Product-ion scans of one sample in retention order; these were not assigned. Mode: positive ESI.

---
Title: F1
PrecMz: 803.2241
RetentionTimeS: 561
mz: [157.1025,158.9727,380.2499,389.2537,409.2671,438.2893,438.7845,467.3148,495.3311,496.3245,525.3529,803.2255]
ab: [25,17,17,15,25,24,14,25,15,27,18,999]

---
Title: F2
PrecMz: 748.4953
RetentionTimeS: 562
mz: [184.0716,216.9203,226.9481,725.4977,725.7262,725.8321,725.9829,726.1683,726.5095,726.8371,744.8435,745.1841,746.5076]
ab: [80,32,37,648,32,999,37,615,346,127,46,93,64]

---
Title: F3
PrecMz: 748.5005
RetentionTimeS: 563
mz: [164.0123,184.0725,226.9516,270.9759,725.3943,725.4978,725.8324,726.0122,726.0746,726.1705,726.5036,726.8428,727.1694,744.8474,745.1918,745.5024,746.5112]
ab: [31,89,83,47,41,983,999,33,39,763,415,107,80,45,106,41,72]

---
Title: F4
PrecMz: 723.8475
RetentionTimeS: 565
mz: [186.1257,313.1994,380.2506,389.2560,409.2676,438.2907,447.2896,467.3122,467.8164,496.3290,496.8316,505.3353,525.3561,525.8546,563.3763,583.3920,621.4155,681.4718]
ab: [691,405,608,468,985,999,958,759,377,515,790,575,828,399,597,537,798,421]

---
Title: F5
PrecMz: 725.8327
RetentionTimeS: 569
mz: [313.1973,380.2448,389.2520,409.2664,438.2927,438.7934,447.2904,467.3112,467.8118,496.3240,496.8366,505.3404,525.3411,563.3771,621.4142,679.4599,725.8338]
ab: [5,11,8,21,9,5,10,12,7,7,6,8,6,8,6,10,999]

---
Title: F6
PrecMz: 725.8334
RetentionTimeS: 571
mz: [117.0910,351.2231,389.2516,409.2687,409.7663,438.2910,438.7841,447.2960,467.3098,467.8140,496.3297,496.8329,525.3513,525.8567,563.3832,583.3926,679.4583,725.8337]
ab: [8,6,7,11,6,15,5,13,18,7,14,6,9,5,7,5,9,999]

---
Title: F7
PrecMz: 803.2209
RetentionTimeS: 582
mz: [117.0917,158.9637,186.1235,226.9509,380.2456,389.2519,409.2699,409.7694,467.3127,467.8105,496.3302,525.3545,563.3802,583.3859,612.4145,737.5038,795.5215,803.2237]
ab: [8,9,10,25,8,11,12,8,15,13,18,21,9,9,12,12,10,999]

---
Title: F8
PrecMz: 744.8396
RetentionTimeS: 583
mz: [226.9490,265.9626,678.6044,725.2936,725.5015,725.8354,726.0547,726.1693,726.4996,726.8333,741.4838,744.8471]
ab: [59,73,73,23,737,999,29,455,226,90,22,464]

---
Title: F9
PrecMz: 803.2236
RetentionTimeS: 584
mz: [117.0908,158.9646,226.9518,362.9265,409.2677,438.2859,447.2874,467.3080,467.8112,496.3306,496.8384,525.3500,554.3699,555.3842,563.3726,679.4622,737.5059,803.2229]
ab: [11,10,15,9,11,22,9,19,17,20,8,18,9,8,10,10,9,999]

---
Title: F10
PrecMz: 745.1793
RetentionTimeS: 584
mz: [129.9874,218.9233,226.9521,265.9681,678.5999,679.5984,725.3730,725.5023,725.8324,726.1015,726.1690,726.5023,726.8419,745.1830]
ab: [25,23,83,32,66,45,26,999,806,49,538,248,72,481]

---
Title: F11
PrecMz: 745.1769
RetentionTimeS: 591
mz: [129.9880,158.9655,216.9216,226.9503,265.9620,438.2903,520.8165,678.6016,679.6118,725.5001,725.8327,726.1024,726.1685,726.4363,726.5022,726.8342,727.1833,745.1802]
ab: [20,24,24,71,49,22,17,65,22,508,566,23,344,17,129,45,20,999]

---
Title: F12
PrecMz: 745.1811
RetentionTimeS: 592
mz: [158.9638,186.1290,200.9551,226.9514,265.9583,313.2025,438.2995,525.3458,621.4226,678.5960,679.5985,725.4988,725.8337,726.1709,726.5045,726.8395,737.4935,745.1803]
ab: [21,15,13,41,30,15,16,15,22,29,17,400,441,228,53,23,15,999]

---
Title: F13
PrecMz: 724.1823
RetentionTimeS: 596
mz: [158.9631,216.9208,226.9524,252.8763,320.8592,380.2476,389.2470,409.2688,447.2950,467.3072,480.8222,496.3235,496.8322,583.3904,621.4180,679.4498,720.8143,721.1562]
ab: [519,792,999,353,400,684,450,665,492,772,530,423,811,461,369,346,392,350]

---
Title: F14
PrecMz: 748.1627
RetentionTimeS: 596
mz: [725.4995,725.8337,726.1724,726.5062,726.8389,744.5087,744.8461,745.1815,745.4084,745.5155,745.8519,746.1834,746.5175]
ab: [134,152,109,59,30,71,806,999,26,684,343,141,34]

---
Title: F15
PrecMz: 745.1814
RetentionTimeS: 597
mz: [117.0911,158.9620,226.9512,331.2080,380.2457,409.2686,438.2921,447.2951,467.3085,525.3471,621.4219,725.4970,725.8328,726.1664,726.4501,726.5013,726.8295,745.1808]
ab: [12,14,24,11,14,12,13,12,15,17,11,104,124,83,11,36,18,999]

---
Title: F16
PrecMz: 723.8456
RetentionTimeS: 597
mz: [115.0753,158.9643,216.9232,226.9522,390.8581,409.2619,409.7675,438.2926,447.2949,467.3068,496.3384,496.8398,505.3346,612.4136,679.4582,720.4954,720.8302,721.1594]
ab: [177,389,273,999,188,186,281,182,197,262,233,154,188,169,164,206,175,166]

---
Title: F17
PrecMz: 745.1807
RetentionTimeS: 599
mz: [226.9535,265.9610,380.2492,409.2615,438.2859,447.2859,467.3151,496.3357,496.8326,525.3480,554.8682,725.5004,725.8348,726.1727,726.5057,726.8322,737.5142,745.1811]
ab: [19,14,9,8,16,9,16,9,12,14,10,89,93,61,28,10,9,999]

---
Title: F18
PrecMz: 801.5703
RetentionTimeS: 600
mz: [158.9622,226.9498,380.2476,409.2686,438.7863,467.3124,496.3254,496.8404,505.3366,583.8956,612.4174,621.4212,641.4316,744.8513,745.1852,745.5181,795.5513,798.2067]
ab: [239,999,230,251,224,342,344,211,227,224,281,217,288,449,309,330,272,217]

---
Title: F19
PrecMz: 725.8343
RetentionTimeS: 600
mz: [117.0918,157.1025,158.9642,186.1270,215.1471,216.9184,226.9522,320.8583,380.2470,409.2678,438.2977,447.2957,467.3134,496.3398,563.3787,679.4617,725.8340]
ab: [10,8,15,10,9,9,15,7,12,13,6,12,10,11,9,10,999]

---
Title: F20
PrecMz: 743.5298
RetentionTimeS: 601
mz: [158.9644,216.9226,226.9518,265.9599,380.2465,409.2696,438.2872,467.3091,496.3380,505.3345,525.3461,525.8563,563.3642,725.4947,725.8350,726.1720,726.5006,737.5002]
ab: [237,171,513,532,188,377,377,257,244,291,234,211,187,999,526,237,253,211]

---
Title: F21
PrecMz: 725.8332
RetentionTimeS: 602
mz: [90.9763,158.9641,175.1362,216.9237,226.9492,320.8651,380.2485,438.2896,438.7963,447.2955,496.3284,525.3554,679.4650,685.4333,725.8336]
ab: [10,12,11,14,31,10,20,19,18,10,14,16,11,9,999]

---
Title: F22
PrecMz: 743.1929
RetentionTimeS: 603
mz: [129.9870,158.9639,226.9524,233.1753,265.9622,351.2284,380.2504,380.7480,447.2940,467.3152,467.8074,487.3207,496.3308,496.8381,554.3704,725.4941,725.8367,737.5021]
ab: [232,238,999,218,569,262,466,204,329,450,232,198,254,236,204,533,882,279]

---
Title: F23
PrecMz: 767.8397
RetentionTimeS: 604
mz: [90.9772,158.9641,226.9518,294.9384,362.9259,725.5052,726.1772,744.1852,744.5157,744.8466,745.1809,745.3184,745.5085,745.7395,745.8555,746.1785,746.5214,764.8516]
ab: [58,147,599,32,107,31,27,38,29,889,999,26,586,27,330,147,44,24]

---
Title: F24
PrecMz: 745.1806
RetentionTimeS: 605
mz: [226.9514,265.9607,380.2393,409.2676,438.2914,447.2906,467.3117,467.8118,496.3346,505.3374,525.3511,525.8451,679.4603,725.5043,725.8336,726.1666,737.5080,745.1803]
ab: [14,10,6,12,12,8,17,6,9,7,9,6,8,18,22,9,9,999]

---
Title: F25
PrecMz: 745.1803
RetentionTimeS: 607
mz: [158.9652,226.9521,265.9636,380.2451,409.2670,438.2913,438.7919,447.2937,467.3134,496.3323,505.3352,525.3508,563.3716,679.4666,725.5001,725.8338,726.1693,745.1814]
ab: [7,9,6,7,11,10,8,8,9,9,7,11,6,6,11,11,7,999]

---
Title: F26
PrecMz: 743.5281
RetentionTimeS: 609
mz: [186.1222,226.9527,265.9636,380.2484,389.2480,409.2601,438.2857,447.2950,467.3087,496.3322,505.3338,525.3569,525.8533,554.3759,583.3938,679.4586,737.4995,738.5131]
ab: [353,768,999,641,558,524,572,353,472,703,310,446,324,343,489,524,491,362]

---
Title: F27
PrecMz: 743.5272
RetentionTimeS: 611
mz: [158.9640,226.9501,265.9641,380.2435,389.2509,409.2654,409.7692,438.2899,447.2909,467.3142,467.8139,496.3268,496.8351,505.3363,525.3527,679.4624,725.5051,737.5044]
ab: [324,765,806,503,602,638,487,999,345,337,356,489,434,404,629,397,374,572]

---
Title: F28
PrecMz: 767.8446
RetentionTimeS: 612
mz: [158.9635,226.9511,362.9291,430.9150,744.7565,744.8431,745.1801,745.2776,745.4290,745.5162,745.8494,746.1864,746.5237,746.8533,764.8609]
ab: [59,406,51,54,32,750,999,20,35,728,355,176,66,21,27]

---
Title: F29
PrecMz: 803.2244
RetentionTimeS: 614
mz: [158.9629,216.9212,226.9524,265.9655,380.2476,409.2682,438.2942,467.3091,467.8092,496.3325,525.3489,641.9277,670.4584,744.8463,745.1810,745.5117,745.8461,803.2233]
ab: [11,9,44,11,8,8,8,9,8,11,12,7,8,46,58,30,14,999]

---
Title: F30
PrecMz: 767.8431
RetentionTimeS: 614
mz: [158.9641,226.9506,362.9259,430.9102,744.4851,744.8459,745.1810,745.3716,745.4226,745.5148,745.8488,746.1849,746.5215,764.1876,764.5172,764.8601]
ab: [49,292,78,41,34,964,999,23,35,731,353,156,60,35,52,36]

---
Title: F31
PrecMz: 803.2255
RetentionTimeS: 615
mz: [117.0892,158.9642,216.9202,226.9521,265.9646,438.2881,467.3122,496.3301,496.8350,525.3566,583.3963,737.4973,744.8483,745.1801,745.5124,745.8513,746.1885,803.2232]
ab: [12,15,10,78,16,17,13,10,11,19,9,9,50,55,41,18,12,999]

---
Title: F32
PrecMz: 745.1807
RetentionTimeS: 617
mz: [117.0913,226.9499,380.2435,409.2668,438.2882,438.7862,447.2922,467.3099,496.3283,505.3349,525.3530,737.5042,745.1808]
ab: [6,7,7,8,12,5,8,10,11,6,9,7,999]

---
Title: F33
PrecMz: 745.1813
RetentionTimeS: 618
mz: [226.9515,265.9644,380.2443,409.2708,438.2897,438.7878,447.2924,467.3077,496.3310,505.3328,525.3522,525.8528,554.3729,737.5023,745.1812]
ab: [6,5,5,9,10,6,6,14,9,5,6,8,5,7,999]

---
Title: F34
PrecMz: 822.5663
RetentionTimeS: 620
mz: [216.9240,218.9196,226.9505,352.8954,362.9276,412.8482,467.3155,744.8416,745.1841,745.5187,745.8605,802.8915,803.2239,803.5565,803.8834,804.2223,819.0633,822.5695]
ab: [114,50,173,38,35,47,29,46,67,41,59,338,446,242,143,49,31,999]

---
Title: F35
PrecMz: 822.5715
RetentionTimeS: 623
mz: [90.9763,158.9635,216.9223,218.9204,226.9512,265.9637,412.8512,525.8564,554.3895,745.1838,745.5214,745.8434,802.8869,803.2228,803.5564,803.8898,804.2194,822.5696]
ab: [29,44,92,43,163,52,24,20,19,46,42,24,278,308,179,91,52,999]

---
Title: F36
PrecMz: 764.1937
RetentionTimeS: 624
mz: [90.9769,158.9643,216.9221,218.9191,226.9511,352.8964,354.8940,422.8779,744.8468,745.1815,745.5148,745.8500,746.1843,746.5195,746.8542,764.1939]
ab: [42,47,89,39,232,22,36,20,881,999,574,316,134,34,26,166]

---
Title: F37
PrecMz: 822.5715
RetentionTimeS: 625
mz: [158.9630,216.9241,218.9212,226.9505,265.9626,294.9415,352.9011,362.9332,410.8613,496.3348,744.8524,745.1736,802.8856,803.2211,803.5567,803.8950,804.2284,822.5690]
ab: [39,69,40,142,27,20,27,24,22,24,43,45,193,228,133,65,32,999]

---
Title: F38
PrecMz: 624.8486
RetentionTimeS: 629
mz: [90.9763,158.9640,216.9228,226.9515,477.9902,540.0073,558.0182,622.0292,622.4240,622.6797,622.9287,623.0325]
ab: [23,39,53,107,24,104,27,999,31,28,31,177]

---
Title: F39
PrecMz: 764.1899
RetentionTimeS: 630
mz: [90.9773,158.9626,216.9228,218.9210,226.9515,284.9144,352.8978,354.8947,362.9253,420.8870,744.8473,745.1817,745.4335,745.5148,745.8484,746.1863,746.5260,764.1950]
ab: [46,45,107,67,305,21,22,26,27,36,845,999,39,606,289,103,33,456]

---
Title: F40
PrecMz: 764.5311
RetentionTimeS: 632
mz: [90.9777,158.9642,216.9213,218.9177,226.9509,352.8953,420.8851,525.8398,744.7314,744.8483,745.1808,745.3635,745.5160,745.8489,746.1826,746.5050,764.5287]
ab: [25,80,71,43,316,52,25,21,22,877,999,23,595,258,77,29,718]

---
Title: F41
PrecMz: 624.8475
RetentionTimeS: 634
mz: [158.9636,216.9233,226.9512,455.9900,477.9852,540.0052,558.0136,622.0279,622.4241,622.6733,622.9261,623.0316]
ab: [35,63,82,23,38,116,40,999,32,52,33,160]

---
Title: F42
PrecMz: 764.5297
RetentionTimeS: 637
mz: [90.9779,158.9648,216.9217,218.9198,226.9505,227.9548,352.8972,354.8961,362.9209,420.8808,744.7773,744.8519,745.1807,745.5142,745.8494,746.1873,746.5107,764.5277]
ab: [21,80,35,35,145,21,27,20,22,15,27,319,400,269,137,45,19,999]

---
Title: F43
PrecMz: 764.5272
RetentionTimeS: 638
mz: [90.9767,158.9650,216.9235,218.9149,226.9516,265.9599,362.9274,409.2702,420.8825,447.2990,525.3520,744.7466,744.8481,745.1821,745.5170,745.8525,746.1853,764.5295]
ab: [21,34,55,26,162,13,16,11,17,12,11,15,281,296,187,103,35,999]

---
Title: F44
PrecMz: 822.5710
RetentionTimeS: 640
mz: [90.9765,158.9674,216.9231,226.9513,265.9669,409.2683,420.8857,438.2880,467.3092,496.3409,764.5164,764.8622,802.8878,803.2261,803.5735,803.8931,820.9701,822.5706]
ab: [14,17,42,51,14,11,16,19,23,13,17,22,15,17,12,16,10,999]

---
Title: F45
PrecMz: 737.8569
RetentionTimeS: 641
mz: [90.9758,129.9875,158.9635,226.9526,265.9608,362.9223,380.2492,380.7467,409.2663,438.2907,438.7894,447.2920,467.3129,496.3460,496.8334,525.3539,554.8776,583.4017]
ab: [145,145,500,999,424,131,112,90,251,166,89,106,231,88,87,137,93,91]

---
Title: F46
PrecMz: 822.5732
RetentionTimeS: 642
mz: [90.9768,158.9622,216.9240,226.9491,243.9421,265.9642,352.8932,380.2464,438.2929,467.3067,764.1920,764.5248,764.8624,802.8843,803.2193,803.5606,803.8835,822.5706]
ab: [10,15,23,61,12,15,10,12,11,16,12,22,18,12,31,16,9,999]

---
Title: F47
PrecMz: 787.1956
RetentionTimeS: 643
mz: [158.9652,216.9240,226.9499,242.9241,243.9411,265.9615,744.8459,745.1782,745.5204,763.5322,763.8549,764.1903,764.5304,764.8629,765.1959,765.5369,765.8630,783.8820]
ab: [70,38,240,57,56,34,58,92,41,57,57,626,999,574,349,196,73,37]

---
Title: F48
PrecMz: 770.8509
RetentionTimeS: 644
mz: [90.9757,158.9650,226.9509,227.9559,265.9652,294.9400,362.9275,363.9268,430.9128,498.8987,744.8452,745.1805,745.5150,745.8542,746.1824,746.5213,768.8494,769.1948]
ab: [83,155,999,26,29,63,231,37,119,48,277,454,276,154,72,41,91,87]

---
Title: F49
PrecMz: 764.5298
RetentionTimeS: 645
mz: [158.9660,216.9221,218.9191,226.9513,265.9665,354.8967,362.9254,409.2689,438.2874,467.3126,496.3282,525.3463,737.5068,744.8492,745.1840,745.5112,745.8486,764.5295]
ab: [12,26,11,66,6,7,6,6,10,10,7,6,9,31,56,31,7,999]

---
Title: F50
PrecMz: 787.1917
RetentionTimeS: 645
mz: [90.9761,158.9658,216.9235,226.9506,243.9415,379.9165,744.8389,745.1742,763.8599,764.1946,764.5280,764.6195,764.8610,765.0673,765.1963,765.5303,765.8730,783.5549]
ab: [35,79,27,271,46,29,38,34,30,799,999,38,750,26,393,143,64,27]

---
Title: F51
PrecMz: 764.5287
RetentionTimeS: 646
mz: [90.9772,158.9644,216.9244,218.9200,226.9515,352.8946,362.9249,380.2471,409.2677,438.2886,447.2918,467.3112,496.3316,744.8456,745.1798,745.5120,745.8481,764.5285]
ab: [6,10,18,11,55,7,7,11,9,11,6,7,8,35,35,15,12,999]

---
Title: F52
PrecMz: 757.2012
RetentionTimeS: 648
mz: [117.0906,158.9638,216.9228,226.9514,352.8963,380.2449,389.2480,409.2697,409.7708,438.2895,438.7889,467.3080,496.3300,525.3534,554.3734,754.1829,754.5121,754.8483]
ab: [199,293,464,999,260,177,185,214,186,287,159,303,233,237,175,191,279,213]

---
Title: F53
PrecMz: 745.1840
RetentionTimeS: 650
mz: [90.9774,129.9867,158.9653,200.9528,216.9239,226.9497,265.9633,268.9610,270.9784,333.9524,745.1806]
ab: [32,57,84,37,49,296,228,25,23,23,999]

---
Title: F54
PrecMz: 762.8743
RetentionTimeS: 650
mz: [90.9762,158.9632,216.9219,218.9205,226.9509,352.8967,362.9242,409.2666,420.8879,438.2836,467.3097,525.3498,554.3650,563.3788,737.4973,744.8416,745.1725,745.5197]
ab: [118,197,654,158,999,287,251,105,242,133,146,107,120,118,177,171,116,102]

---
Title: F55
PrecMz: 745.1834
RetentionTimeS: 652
mz: [90.9778,129.9875,135.0012,158.9657,216.9221,218.9144,226.9518,265.9627,270.9775,294.9402,362.9229,401.9370,709.3827,745.1826]
ab: [41,65,34,155,42,31,337,239,26,34,27,32,34,999]

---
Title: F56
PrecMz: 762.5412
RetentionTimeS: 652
mz: [158.9634,216.9232,218.9194,226.9517,294.9401,352.8957,362.9291,380.2466,389.2459,409.2676,420.8853,438.2880,438.7874,467.3095,496.3306,525.3560,554.3683,679.4689]
ab: [302,371,164,999,105,261,105,96,105,126,182,102,122,177,160,191,118,104]

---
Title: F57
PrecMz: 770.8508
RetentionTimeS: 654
mz: [90.9769,158.9648,197.9774,226.9518,227.9563,265.9641,294.9385,362.9254,430.9153,498.8948,744.8459,745.1903,745.5097,745.8460,756.1101,768.8578,769.1917]
ab: [56,159,22,999,23,45,51,164,141,25,37,55,29,22,21,94,85]

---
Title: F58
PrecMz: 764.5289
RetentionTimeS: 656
mz: [117.0904,158.9640,216.9239,218.9187,226.9518,467.3090,496.3339,764.5284]
ab: [5,6,7,6,30,7,7,999]

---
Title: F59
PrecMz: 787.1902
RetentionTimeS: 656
mz: [158.9643,226.9512,243.9415,265.9596,447.9024,764.0817,764.1944,764.5284,764.8620,765.1981,765.5328,765.8660,783.5431,783.8709]
ab: [28,126,28,29,25,28,836,999,672,390,184,58,35,46]

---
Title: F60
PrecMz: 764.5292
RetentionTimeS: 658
mz: [216.9221,218.9195,226.9510,409.2647,438.2848,467.3071,764.5286]
ab: [8,5,28,8,7,7,999]

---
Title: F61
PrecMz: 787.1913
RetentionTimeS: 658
mz: [158.9637,226.9512,243.9446,379.9165,764.1934,764.5297,764.7179,764.8617,764.9651,765.1966,765.5337,765.8607,766.1929,783.5419,783.8724,784.2125,784.5434]
ab: [46,123,32,24,904,999,21,750,20,408,142,69,23,50,53,46,21]

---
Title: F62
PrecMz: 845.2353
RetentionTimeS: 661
mz: [90.9755,158.9646,216.9216,226.9521,265.9612,362.9265,764.2004,764.5243,764.8726,822.2358,822.5711,822.9038,823.2437,823.5732,823.9065,841.5782,841.9221,842.2612]
ab: [53,66,77,279,102,47,80,51,43,775,999,778,307,177,55,52,94,72]

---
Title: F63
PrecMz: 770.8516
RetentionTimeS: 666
mz: [90.9769,158.9640,226.9516,227.9517,265.9633,294.9378,362.9264,363.9339,430.9122,746.6667,768.8715,769.1965]
ab: [61,246,999,48,43,88,199,23,152,23,32,45]

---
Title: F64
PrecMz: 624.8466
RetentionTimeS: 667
mz: [90.9764,158.9639,216.9225,218.9207,226.9512,477.9890,540.0048,558.0164,622.0289,622.4249,622.6753,622.9247,623.0324,623.1742]
ab: [26,52,60,20,142,28,104,31,999,143,174,127,159,71]

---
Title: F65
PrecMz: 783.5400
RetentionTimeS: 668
mz: [129.9854,158.9627,216.9214,226.9508,243.9416,265.9623,362.9273,398.8814,758.5134,764.1936,764.4006,764.5286,764.8629,765.1971,765.5270,765.8729,766.1926,783.5411]
ab: [27,29,26,177,31,28,33,25,23,966,30,999,721,278,145,28,26,348]

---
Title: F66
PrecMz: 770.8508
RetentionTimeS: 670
mz: [90.9766,158.9640,216.9209,226.9515,227.9534,265.9606,294.9401,362.9261,430.9142]
ab: [34,147,32,999,42,38,65,198,109]

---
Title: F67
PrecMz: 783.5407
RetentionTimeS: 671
mz: [158.9613,226.9524,243.9416,265.9644,304.9752,362.9234,430.9202,764.0998,764.1946,764.5280,764.7108,764.7944,764.8627,765.1937,765.5296,765.8659,782.0402,783.5436]
ab: [47,175,33,54,36,22,29,26,919,999,29,41,644,278,167,34,30,537]

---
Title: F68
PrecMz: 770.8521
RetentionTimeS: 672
mz: [90.9776,129.9885,158.9635,226.9175,226.9514,227.9558,228.9578,265.9618,294.9407,362.9275,430.9131,769.1932]
ab: [72,21,165,28,999,20,21,53,78,210,123,23]

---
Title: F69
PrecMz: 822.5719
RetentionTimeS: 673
mz: [90.9760,129.9848,158.9648,216.9242,226.9522,243.9407,265.9635,362.9319,438.2863,496.3323,525.3472,764.1934,764.5288,764.8600,765.1989,765.5281,820.7675,822.5716]
ab: [11,9,15,16,47,7,19,10,12,7,15,26,27,14,9,8,8,999]

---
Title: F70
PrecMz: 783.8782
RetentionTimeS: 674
mz: [90.9771,158.9651,226.9509,243.9424,265.9657,447.9019,764.1925,764.3978,764.5269,764.6842,764.7581,764.8624,765.1923,765.5328,765.8696,782.0385,782.2982,783.8748]
ab: [28,71,225,28,43,26,781,26,999,29,24,609,253,103,57,32,38,927]

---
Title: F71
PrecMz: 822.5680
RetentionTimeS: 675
mz: [90.9778,99.0785,158.9634,216.9204,226.9508,243.9408,265.9623,352.8985,362.9281,409.2657,430.9146,438.2893,525.3489,764.1886,764.5282,764.8596,765.1998,822.5713]
ab: [14,6,16,11,58,9,16,7,7,9,8,8,7,22,24,14,19,999]

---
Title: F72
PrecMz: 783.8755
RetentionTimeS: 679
mz: [90.9753,129.9882,158.9637,226.9517,243.9417,265.9630,304.9694,362.9226,420.8869,525.8550,764.1935,764.5275,764.8650,765.1970,765.5317,765.8716,782.2821,783.8756]
ab: [11,24,52,184,23,37,10,14,9,11,214,298,197,68,44,16,14,999]

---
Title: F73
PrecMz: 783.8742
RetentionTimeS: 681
mz: [90.9764,158.9642,216.9233,226.9517,243.9438,265.9621,362.9264,430.9082,525.3530,764.1931,764.5275,764.8654,765.1934,765.5357,765.8622,782.0532,782.2936,783.8762]
ab: [20,30,13,101,18,26,21,13,12,158,193,116,51,16,12,14,14,999]

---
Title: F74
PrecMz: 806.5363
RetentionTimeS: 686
mz: [90.9766,129.9870,158.9648,197.9741,226.9509,265.9626,362.9252,401.9392,430.9115,764.5278,764.8546,783.4694,783.5411,783.8753,784.2092,784.5459,784.8853,785.2115]
ab: [55,44,173,41,719,252,156,60,89,60,42,40,901,999,807,457,193,64]

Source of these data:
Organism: Homo sapiens
Acquired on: impact
Run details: material: feces; method: C18 reverse phase, positive ESI, Bruker Maxis Impact; extract: methanol-water (1:1); clinical group: healthy
Data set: SEED Grants - - Fecal
Repository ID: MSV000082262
